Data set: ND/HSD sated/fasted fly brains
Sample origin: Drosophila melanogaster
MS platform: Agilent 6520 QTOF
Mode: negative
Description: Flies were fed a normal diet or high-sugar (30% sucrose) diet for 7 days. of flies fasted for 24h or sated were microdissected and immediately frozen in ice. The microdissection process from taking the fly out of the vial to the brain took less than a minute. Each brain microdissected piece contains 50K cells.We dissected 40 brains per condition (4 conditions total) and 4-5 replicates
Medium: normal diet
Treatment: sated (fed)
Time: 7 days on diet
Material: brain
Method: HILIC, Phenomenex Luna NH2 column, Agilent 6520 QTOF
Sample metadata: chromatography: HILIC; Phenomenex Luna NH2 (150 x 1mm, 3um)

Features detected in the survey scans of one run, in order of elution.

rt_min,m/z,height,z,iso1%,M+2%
35.43,205.159,7.1e2,-,-,-
35.45,969.002,8.9e2,-,-,-
35.47,193.055,9.5e2,-,-,-
35.47,1031.978,9.2e2,-,-,-
35.47,807.990,8.2e2,-,-,-
35.47,606.000,7.4e2,-,-,-
35.52,958.983,7.5e2,-,-,-
35.55,212.915,7.8e2,-,-,-
35.57,312.905,1.2e3,-,-,-
35.57,176.980,7.1e2,-,-,-
35.57,259.921,7.0e2,-,-,-
35.58,285.049,1.1e3,-,-,-
35.58,274.878,9.0e2,-,-,-
35.63,247.049,1.2e3,-,-,-
35.65,270.883,1.5e3,-,-,-
35.65,274.881,1.0e3,-,-,-
35.65,287.913,7.7e2,-,-,-
35.65,417.076,7.2e2,-,-,-
35.70,138.940,8.7e2,-,-,-
35.70,114.925,8.5e2,-,-,-
35.72,293.889,8.3e2,-,-,-
35.72,253.017,7.5e2,-,-,-
35.72,294.887,7.2e2,-,-,-
35.73,193.054,1.2e3,-,-,-
35.73,398.860,1.2e3,-,-,-
35.73,285.049,9.4e2,-,-,-
35.77,176.929,1.1e3,-,-,-
35.78,285.045,9.7e2,-,-,-
35.80,398.862,1.2e3,-,-,-
35.82,214.913,7.7e2,-,-,-
35.82,314.906,7.0e2,-,-,-
35.82,440.873,6.9e2,-,-,-
35.85,254.905,7.8e2,-,-,-
35.85,209.066,7.0e2,-,-,-
35.90,312.903,1.2e3,-,-,-
35.93,249.022,1.0e3,-,-,-
35.97,294.890,8.5e2,-,-,-
35.97,261.056,7.0e2,-,-,-
36.02,259.920,9.6e2,-,-,-
36.03,1031.977,9.6e2,-,-,-
